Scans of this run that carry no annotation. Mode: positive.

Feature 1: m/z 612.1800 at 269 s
149.0444 (17)
167.0545 (6)
221.0836 (28)
222.0837 (7)
223.0800 (11)
239.0937 (19)
241.0913 (6)
281.0494 (12)
282.0496 (5)
283.0483 (9)
285.0084 (34)
286.0089 (13)
287.0056 (27)
299.0607 (17)
300.0619 (6)
301.0581 (17)
355.0688 (70)
356.0694 (36)
357.0664 (100)
402.9823 (11)
417.0334 (10)
420.9919 (6)

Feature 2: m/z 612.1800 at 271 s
221.0483 (6)
223.2036 (3)
281.0738 (6)
355.0197 (59)
356.0455 (42)
357.0250 (100)
371.1365 (4)
373.0720 (4)
579.1146 (9)
594.4363 (9)
595.1948 (9)
603.5443 (6)

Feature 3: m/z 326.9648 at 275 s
89.0458 (19)
133.0339 (71)
175.0057 (3)
177.0628 (37)
221.0864 (46)
222.0696 (4)
239.1178 (14)
250.9567 (33)
265.0992 (6)
283.2046 (13)
308.1729 (5)
309.1322 (100)
310.1103 (17)
318.2258 (3)

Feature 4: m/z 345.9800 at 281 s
108.0143 (5)
327.1898 (11)
328.0404 (100)
329.1396 (14)
337.2414 (6)

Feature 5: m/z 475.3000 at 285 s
363.1216 (9)
416.2533 (6)
419.2236 (100)
445.2660 (3)
457.3105 (21)
458.2870 (14)
463.8086 (4)
466.2357 (5)

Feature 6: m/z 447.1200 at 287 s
174.8709 (5)
342.9734 (5)
417.1788 (7)
429.2200 (16)
430.1901 (13)
431.0598 (100)
437.9787 (4)

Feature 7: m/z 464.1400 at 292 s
323.1232 (3)
339.3914 (4)
393.9615 (4)
403.8943 (8)
420.2430 (10)
428.0953 (5)
429.2730 (28)
434.1019 (3)
438.5393 (7)
442.2461 (4)
446.1726 (97)
447.1092 (100)
452.9463 (93)
454.9961 (6)
455.9496 (8)
458.5121 (22)

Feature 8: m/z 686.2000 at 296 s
341.0327 (7)
341.9887 (6)
343.0074 (9)
355.1667 (13)
356.0398 (5)
357.1288 (14)
429.0630 (51)
430.0739 (37)
431.0705 (100)
431.6940 (5)
505.2083 (4)
547.1569 (4)
588.5450 (4)
632.4202 (3)
650.3154 (4)
653.2194 (5)
668.2226 (12)
669.1404 (14)
670.0821 (3)
674.6513 (8)

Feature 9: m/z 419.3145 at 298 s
85.1103 (4)
127.0304 (17)
149.0761 (5)
251.1298 (4)
265.2572 (7)
275.1078 (32)
293.1950 (12)
359.2144 (11)
363.1498 (100)
373.1663 (4)
375.3197 (8)
383.2218 (4)
389.2043 (42)
401.1234 (79)
402.0894 (40)
402.9020 (12)
408.1403 (3)
410.4350 (24)
411.1899 (4)
413.6656 (3)

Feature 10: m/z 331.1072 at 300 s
98.9840 (16)
108.0441 (100)
151.0724 (5)
238.0493 (10)
313.0192 (4)
331.1062 (27)

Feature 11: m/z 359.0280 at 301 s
108.0443 (17)
136.0390 (28)
151.0723 (29)
164.9204 (17)
221.1503 (6)
224.0702 (13)
238.0493 (100)
289.0043 (4)

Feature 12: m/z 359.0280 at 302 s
213.0433 (7)
222.8956 (9)
224.0811 (13)
233.2091 (8)
237.9907 (40)
253.1600 (5)
283.0367 (5)
297.1499 (7)
299.1570 (5)
300.2102 (6)
303.2278 (5)
313.1585 (9)
315.2016 (12)
324.1523 (9)
326.9789 (8)
329.1700 (19)
331.2332 (5)
335.9615 (5)
340.1767 (8)
341.1242 (100)
342.1781 (76)
350.0123 (7)

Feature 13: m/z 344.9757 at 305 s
283.0774 (4)
285.1757 (3)
300.1059 (4)
301.1270 (3)
309.3208 (4)
326.1753 (7)
327.1327 (95)
328.1780 (100)
328.9714 (15)
329.8671 (3)

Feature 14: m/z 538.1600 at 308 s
281.0396 (10)
282.0684 (5)
283.0004 (10)
505.0998 (38)
520.4328 (14)
521.1388 (100)
521.7923 (6)
526.5167 (11)

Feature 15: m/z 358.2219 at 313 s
238.0409 (5)
263.8329 (8)
264.8699 (11)
299.0935 (3)
312.0292 (4)
317.0083 (6)
321.9326 (3)
340.0954 (25)
341.0744 (100)
341.7516 (10)
349.2227 (7)
350.1581 (3)

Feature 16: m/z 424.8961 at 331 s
158.9219 (100)
310.9626 (7)
330.8970 (11)
383.9598 (8)
389.2251 (5)
406.1019 (14)
407.1007 (24)
408.0526 (4)

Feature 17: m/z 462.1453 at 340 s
348.0858 (7)
367.8777 (54)
368.8477 (9)
385.8851 (9)
402.0236 (3)
402.9278 (7)
419.9991 (3)
420.8756 (37)
427.1648 (10)
432.1644 (5)
438.9461 (6)
443.9855 (35)
445.0709 (100)
445.9915 (6)
453.3703 (10)

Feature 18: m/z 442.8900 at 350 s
158.9058 (45)
328.9795 (4)
348.9526 (7)
382.9966 (4)
401.8426 (100)
413.2501 (4)
419.9097 (16)
424.1585 (5)
425.1519 (16)
426.0027 (5)
434.4300 (6)

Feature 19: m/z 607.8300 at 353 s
494.0869 (7)
513.6974 (4)
514.8223 (3)
589.5374 (7)
590.7623 (100)
591.3932 (15)

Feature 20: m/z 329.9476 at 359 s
253.0092 (5)
254.0624 (4)
256.1175 (3)
288.8901 (40)
299.2017 (4)
306.9289 (4)
311.2163 (37)
312.0663 (100)
313.0777 (41)
320.2468 (4)
321.2332 (5)

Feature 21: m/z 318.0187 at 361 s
151.0645 (7)
199.0718 (3)
203.1052 (3)
204.0604 (4)
213.1717 (3)
242.9401 (4)
274.0832 (5)
277.0498 (5)
282.2436 (5)
288.9951 (5)
299.1973 (10)
300.1902 (100)
301.1573 (25)

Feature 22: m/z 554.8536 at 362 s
441.0508 (10)
460.8642 (100)
478.7964 (12)
494.7844 (10)
510.6044 (3)
513.9177 (17)
531.8413 (5)
533.1027 (4)
536.4047 (12)
537.1915 (27)
537.9717 (15)
546.2086 (11)

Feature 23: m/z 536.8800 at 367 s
281.0258 (29)
282.0249 (8)
494.9058 (3)
495.8441 (64)
503.0807 (38)
504.1006 (26)
513.8472 (14)
519.1193 (100)
520.1423 (76)

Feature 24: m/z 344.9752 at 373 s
248.9587 (5)
250.9440 (15)
273.2568 (3)
275.1074 (3)
285.3583 (3)
288.3406 (4)
289.0503 (3)
301.1958 (3)
303.7969 (5)
309.1719 (8)
315.0243 (7)
326.1216 (27)
327.1015 (100)
328.1295 (30)
328.9644 (14)
329.8825 (3)

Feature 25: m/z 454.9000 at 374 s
269.1833 (5)
320.2164 (4)
320.9154 (20)
340.3596 (7)
341.0187 (37)
359.9893 (4)
360.9070 (33)
361.9583 (5)
384.2046 (5)
395.1141 (39)
411.1726 (5)
413.9301 (14)
419.3869 (7)
425.2101 (74)
426.2919 (6)
432.1595 (4)
436.2448 (18)
437.2193 (61)
437.9095 (100)
438.8420 (80)
443.3568 (4)
446.4283 (12)

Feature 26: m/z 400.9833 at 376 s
283.2616 (11)
287.1050 (8)
299.2233 (10)
300.1881 (14)
301.2541 (8)
306.9434 (7)
327.2091 (18)
328.1872 (6)
331.1370 (7)
341.1932 (10)
355.3189 (12)
357.2968 (7)
359.0523 (6)
359.9409 (22)
365.4134 (8)
371.2031 (33)
382.3380 (15)
383.1991 (100)
384.1486 (34)
386.0663 (20)
391.9296 (9)
392.7875 (17)

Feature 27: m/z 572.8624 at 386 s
383.2607 (9)
427.3127 (8)
459.1476 (41)
478.8506 (21)
487.2182 (6)
497.1774 (7)
511.4812 (11)
517.2989 (10)
519.2958 (7)
529.3332 (38)
530.8192 (8)
531.8850 (30)
537.2548 (17)
538.3490 (13)
542.0333 (12)
543.3518 (28)
554.5724 (94)
555.2336 (100)
556.0321 (63)
561.3621 (12)
563.5848 (33)
564.5054 (22)

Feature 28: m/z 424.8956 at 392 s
158.9296 (100)
310.9939 (10)
330.9905 (9)
350.1558 (4)
364.9151 (4)
383.9163 (10)
388.1592 (5)
389.1667 (5)
395.1919 (4)
397.2725 (3)
406.1646 (36)
407.1133 (45)
408.1046 (7)
416.3608 (5)

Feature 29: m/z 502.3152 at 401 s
361.2717 (30)
388.0307 (5)
388.9573 (4)
397.3118 (4)
407.9146 (9)
415.1557 (10)
429.6924 (4)
441.5393 (5)
458.2784 (4)
459.1953 (6)
460.0006 (7)
460.8445 (42)
461.9113 (26)
467.2132 (9)
472.1713 (9)
478.9195 (6)
479.9123 (7)
484.2089 (37)
485.2337 (100)
485.9904 (8)
493.5459 (20)
494.4875 (3)

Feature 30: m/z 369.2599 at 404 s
165.0515 (20)
195.0370 (20)
209.0656 (22)
241.1120 (6)
247.1272 (7)
255.1234 (86)
275.0450 (5)
277.1069 (7)
281.0685 (5)
299.1212 (100)
323.2082 (5)
327.0572 (7)
351.1352 (26)
352.0523 (8)

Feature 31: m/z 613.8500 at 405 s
355.0277 (6)
356.0379 (8)
357.0700 (13)
358.0276 (12)
359.0554 (5)
499.2327 (4)
500.0476 (4)
572.8068 (100)
590.7934 (17)
595.4984 (11)
596.1341 (23)
597.0151 (15)

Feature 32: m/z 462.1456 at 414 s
348.0833 (5)
367.9778 (14)
386.0757 (4)
402.1524 (3)
403.0567 (5)
418.1844 (3)
420.7415 (19)
427.0786 (25)
432.2703 (6)
438.9368 (3)
443.4742 (5)
444.2282 (57)
445.1247 (100)
453.1832 (4)
453.8007 (11)

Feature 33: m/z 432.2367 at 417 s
210.8840 (5)
312.3730 (4)
318.0765 (4)
318.9265 (14)
319.9626 (5)
320.8657 (50)
321.9845 (11)
322.9398 (39)
339.1300 (8)
342.0143 (5)
343.0650 (5)
344.0387 (18)
372.1109 (4)
388.2043 (3)
391.0111 (4)
397.1597 (5)
402.3007 (14)
413.2238 (4)
414.1447 (54)
415.1311 (100)
416.0611 (4)
423.4966 (11)

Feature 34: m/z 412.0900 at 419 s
266.1557 (5)
298.0760 (10)
315.3473 (5)
317.8858 (5)
323.1885 (30)
328.7017 (7)
329.9943 (28)
337.1419 (8)
342.1300 (8)
352.1693 (8)
355.1112 (4)
366.2038 (8)
367.2228 (6)
368.1315 (8)
370.8320 (18)
376.2900 (6)
377.1738 (6)
382.2344 (7)
393.2239 (13)
394.1674 (80)
395.1103 (100)
403.4148 (23)

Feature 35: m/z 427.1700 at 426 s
119.0739 (15)
129.1447 (8)
130.9607 (24)
132.9996 (32)
149.0670 (11)
237.1120 (9)
259.0835 (7)
263.0505 (45)
277.0861 (37)
279.0543 (16)
281.1099 (34)
293.0935 (14)
312.9359 (19)
371.0600 (8)
383.1746 (7)
385.9375 (14)
391.2003 (10)
397.3385 (7)
399.1804 (8)
409.2156 (100)
410.1362 (23)
417.8683 (12)

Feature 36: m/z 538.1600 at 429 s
281.0843 (8)
282.0107 (4)
282.9861 (10)
477.8653 (10)
496.7589 (19)
497.8993 (8)
505.1054 (31)
514.8710 (4)
519.3621 (4)
520.1481 (24)
521.1083 (100)
521.9133 (5)
529.0096 (3)

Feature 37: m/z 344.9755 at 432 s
250.8845 (6)
271.1640 (3)
273.2236 (4)
285.1026 (4)
288.3222 (5)
289.2484 (5)
299.2057 (5)
303.2683 (3)
309.1977 (6)
314.9157 (5)
326.2752 (22)
327.1143 (100)
328.1662 (18)
328.9604 (11)
336.1470 (3)

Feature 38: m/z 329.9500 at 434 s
201.0443 (5)
211.1083 (4)
216.0795 (3)
229.1427 (5)
241.1097 (3)
253.0871 (6)
254.0636 (6)
269.1634 (4)
270.2368 (4)
283.1017 (7)
284.1245 (11)
285.2057 (5)
286.1230 (6)
288.8426 (40)
293.0601 (4)
294.2709 (5)
295.0605 (4)
299.0876 (8)
311.1624 (75)
312.1524 (100)
313.0500 (65)
321.0737 (7)

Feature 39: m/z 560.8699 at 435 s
158.8792 (43)
424.9909 (6)
433.1374 (5)
446.9218 (15)
459.3580 (5)
466.9906 (5)
474.9713 (9)
490.2156 (5)
501.2928 (7)
517.1523 (14)
525.2069 (8)
527.4789 (7)
530.3618 (9)
531.3052 (25)
537.4472 (6)
538.6719 (7)
539.5671 (7)
542.3552 (35)
543.2910 (100)
544.2996 (23)
552.0020 (14)
552.8168 (11)

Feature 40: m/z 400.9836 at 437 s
195.1451 (7)
213.1157 (7)
255.1798 (6)
281.2026 (19)
283.2061 (7)
287.1130 (12)
300.1610 (15)
301.1462 (9)
313.1926 (7)
327.0906 (10)
331.1971 (7)
341.0485 (7)
355.2359 (14)
357.1888 (9)
360.0761 (11)
365.3217 (10)
371.2271 (36)
383.1999 (100)
384.1202 (22)
385.9786 (16)
391.9016 (10)
392.7351 (11)

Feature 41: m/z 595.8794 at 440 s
183.9565 (13)
455.3922 (12)
482.0984 (8)
502.1923 (11)
503.1166 (12)
510.2976 (13)
511.3895 (5)
536.3857 (7)
537.1225 (6)
550.3100 (6)
551.3370 (16)
552.3554 (9)
554.8486 (56)
559.8482 (6)
561.2852 (6)
565.3525 (9)
572.8161 (7)
577.3248 (41)
578.3640 (100)
579.2924 (50)
586.7167 (8)
587.6753 (8)

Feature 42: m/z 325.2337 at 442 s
165.0986 (7)
209.0629 (7)
211.0902 (35)
233.0972 (3)
255.1105 (100)
279.1433 (9)
307.1065 (18)
308.1137 (4)

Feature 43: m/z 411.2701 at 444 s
133.0930 (8)
185.1374 (23)
261.1052 (7)
265.1239 (13)
297.1796 (11)
328.0574 (8)
328.9721 (9)
335.1862 (8)
341.2143 (6)
351.2267 (12)
355.2325 (10)
365.2751 (43)
367.1462 (21)
369.0966 (11)
369.9435 (13)
375.2543 (13)
379.1566 (7)
383.2449 (12)
393.1665 (100)
394.1280 (26)
401.8422 (17)
402.8654 (14)

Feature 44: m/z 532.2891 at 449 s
369.4433 (12)
411.1079 (14)
418.1362 (15)
445.2020 (16)
450.1098 (18)
471.4450 (13)
472.2448 (14)
473.0609 (9)
486.1003 (14)
488.1068 (11)
489.3038 (11)
490.4376 (18)
497.2841 (41)
501.2740 (19)
502.3342 (35)
504.2429 (17)
505.1846 (11)
514.2374 (100)
515.1775 (93)
516.0198 (19)
523.0629 (43)
524.0191 (28)

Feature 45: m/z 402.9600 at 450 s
270.2412 (5)
283.2665 (23)
289.1096 (12)
309.0185 (31)
326.0887 (5)
327.0893 (6)
341.1706 (6)
347.1540 (6)
357.2854 (13)
359.1243 (13)
365.2691 (7)
366.2256 (7)
367.2528 (8)
371.2770 (7)
373.2132 (7)
375.1612 (5)
384.1497 (33)
385.1304 (100)
386.1195 (39)
387.2098 (6)
387.9158 (27)
393.9833 (13)

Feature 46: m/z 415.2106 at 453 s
91.0399 (3)
119.0406 (100)
126.9701 (7)
133.0033 (6)
277.0616 (8)
279.0744 (4)
295.0737 (26)
397.1157 (13)
397.9783 (3)

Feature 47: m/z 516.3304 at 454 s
380.1138 (6)
403.1184 (8)
455.8877 (32)
456.9771 (7)
460.2756 (17)
463.0128 (7)
471.2553 (10)
472.3051 (6)
473.2907 (13)
474.2621 (18)
474.9111 (77)
475.8864 (36)
481.2395 (21)
486.1400 (17)
487.3305 (8)
492.9033 (15)
494.1223 (9)
498.2632 (76)
499.2209 (100)
499.9367 (15)
507.2733 (15)
508.0745 (11)

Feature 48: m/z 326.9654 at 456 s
133.0272 (10)
175.0150 (4)
177.1072 (4)
211.0902 (6)
212.0792 (3)
233.0097 (11)
239.2168 (3)
250.9927 (78)
253.1175 (10)
255.1301 (5)
256.0938 (16)
257.1608 (4)
267.2658 (9)
269.1353 (10)
271.0640 (7)
281.1383 (26)
283.0957 (5)
291.1249 (6)
297.0347 (7)
308.2038 (12)
309.1185 (100)
310.1604 (6)

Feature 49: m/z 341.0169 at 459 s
211.2181 (4)
247.0513 (5)
251.1908 (17)
252.2325 (4)
265.0760 (4)
267.3216 (5)
269.2099 (5)
270.1603 (5)
271.1687 (8)
281.1712 (9)
285.1132 (16)
295.1287 (14)
297.2254 (4)
299.1894 (4)
305.2356 (7)
311.2560 (4)
313.1725 (5)
322.1613 (14)
323.1704 (100)
324.1684 (20)
325.0340 (4)
326.1056 (9)

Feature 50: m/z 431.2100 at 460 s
119.0574 (100)
127.0037 (3)
133.0175 (7)
135.0225 (11)
149.0266 (4)
158.9448 (7)
223.1649 (3)
243.0748 (5)
251.1112 (15)
263.0984 (4)
267.1047 (6)
279.0837 (56)
293.0826 (5)
295.0454 (4)
307.1677 (5)
311.1098 (21)
318.9160 (8)
320.9153 (15)
343.0279 (8)
401.2475 (9)
413.1816 (44)
414.1529 (7)

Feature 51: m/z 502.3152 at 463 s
352.0688 (3)
361.2320 (27)
388.1329 (4)
415.2864 (8)
441.1967 (4)
442.1957 (4)
443.1888 (6)
445.1551 (3)
458.2519 (5)
459.3307 (8)
460.8701 (11)
461.9472 (9)
467.2708 (7)
472.2432 (10)
473.1865 (4)
474.3132 (4)
480.0114 (3)
484.2266 (48)
485.2804 (100)
486.0260 (4)
493.2326 (3)
493.9583 (10)

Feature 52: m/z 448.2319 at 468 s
119.0984 (4)
334.1289 (4)
335.1200 (4)
393.2139 (3)
395.1615 (6)
400.1226 (20)
402.2448 (5)
404.3109 (3)
406.9901 (10)
412.2629 (5)
413.1857 (19)
418.0681 (6)
419.3053 (4)
420.1188 (4)
421.1834 (4)
429.2635 (5)
430.2136 (75)
431.1991 (100)
432.0592 (46)
438.9806 (12)
439.7956 (12)
441.8048 (4)

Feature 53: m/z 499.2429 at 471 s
191.0880 (13)
341.2357 (5)
363.1355 (7)
384.9980 (23)
399.2464 (6)
405.0034 (7)
413.2530 (6)
431.2751 (89)
438.5378 (6)
439.2520 (6)
443.2540 (16)
453.2297 (10)
455.2599 (13)
457.8128 (23)
463.0203 (10)
464.2013 (16)
469.2059 (18)
480.0429 (8)
481.1548 (100)
482.0403 (60)
490.1617 (20)
490.9048 (10)

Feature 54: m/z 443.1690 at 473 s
110.9874 (3)
119.0155 (45)
133.0034 (11)
158.8951 (20)
162.9700 (12)
279.0887 (11)
291.0532 (23)
293.0404 (17)
309.0365 (100)
383.1664 (8)
397.2143 (3)
401.8255 (11)
413.2182 (25)
425.1265 (72)
426.1939 (10)
434.3494 (8)

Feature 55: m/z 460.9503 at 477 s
238.0753 (7)
297.1613 (5)
347.1564 (8)
379.0658 (8)
381.1176 (9)
401.2279 (10)
404.2008 (5)
405.2454 (8)
415.3087 (11)
417.1469 (5)
418.1549 (7)
419.1329 (10)
419.9294 (11)
425.2727 (6)
429.2835 (6)
430.3867 (5)
431.2974 (14)
442.2958 (15)
443.2307 (81)
444.0835 (100)
452.0801 (22)
452.9763 (5)

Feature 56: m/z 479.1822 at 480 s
119.0423 (67)
251.1080 (43)
279.0863 (36)
325.1707 (4)
343.0705 (10)
345.0968 (10)
361.0832 (38)
365.0569 (11)
397.1613 (50)
405.0816 (4)
418.9135 (20)
433.3442 (4)
435.1758 (6)
436.9685 (4)
437.9937 (5)
438.8807 (5)
443.2675 (7)
449.2024 (15)
461.1359 (100)
462.0645 (37)
462.9549 (8)
470.3040 (7)

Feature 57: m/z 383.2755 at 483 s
165.0326 (29)
209.0268 (25)
247.0989 (11)
269.1139 (100)
313.1144 (48)
337.1840 (5)
365.1717 (4)

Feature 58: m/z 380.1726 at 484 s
164.9186 (7)
168.9210 (6)
180.9792 (26)
198.9898 (18)
242.9533 (9)
265.1768 (19)
266.1792 (9)
278.2512 (6)
296.0913 (6)
299.0162 (100)
307.0938 (9)
309.2025 (22)
310.2068 (7)
321.9473 (6)
331.3949 (6)

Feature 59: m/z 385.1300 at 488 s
165.0880 (100)
166.0803 (8)
166.0924 (42)
181.1193 (3)
202.9618 (24)
209.1141 (12)
210.1181 (8)
220.9722 (57)
247.1662 (4)
248.1693 (7)
263.0447 (5)
269.1715 (24)
270.1749 (37)
271.1766 (3)
314.2007 (4)
338.2371 (4)

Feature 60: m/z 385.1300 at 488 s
165.0345 (4)
220.9220 (11)
269.1370 (7)
270.1333 (12)
302.9952 (100)
314.1501 (7)
367.1924 (5)

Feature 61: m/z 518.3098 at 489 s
90.0253 (6)
102.9684 (6)
119.0853 (15)
134.0649 (5)
204.0329 (6)
215.0898 (20)
221.0525 (6)
261.0981 (7)
262.7050 (7)
315.1068 (100)
384.0891 (7)
402.0338 (6)
442.1810 (26)
490.0956 (11)
491.0894 (8)
501.0763 (8)
501.1296 (7)

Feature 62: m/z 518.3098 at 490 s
377.3187 (9)
404.1927 (8)
418.1277 (10)
442.1472 (100)
455.2080 (26)
456.2414 (9)
459.2326 (11)
461.3125 (11)
462.3035 (13)
472.0381 (23)
473.3791 (11)
474.2639 (9)
476.7988 (28)
477.8528 (21)
482.2086 (8)
483.2787 (36)
486.6691 (11)
488.3857 (12)
500.1552 (77)
501.1821 (79)
502.0264 (9)
509.3244 (55)

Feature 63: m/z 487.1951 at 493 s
119.0286 (100)
251.0603 (5)
351.1004 (4)
367.1700 (3)
443.1500 (5)
451.1687 (3)
469.1420 (30)
470.1646 (5)
478.5149 (5)

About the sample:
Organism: Homo sapiens
Acquired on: LTQ Orbitrap Velos
Preparation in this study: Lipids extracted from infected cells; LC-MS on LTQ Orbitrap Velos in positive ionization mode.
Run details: dose: MOI 5; material: cells; strain: 2B4; treatment: icSARS-CoV infection; time: 60 h post-infection; method: lipidomics, positive ionization, LTQ Orbitrap Velos
Project: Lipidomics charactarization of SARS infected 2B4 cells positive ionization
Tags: proteomics
MassIVE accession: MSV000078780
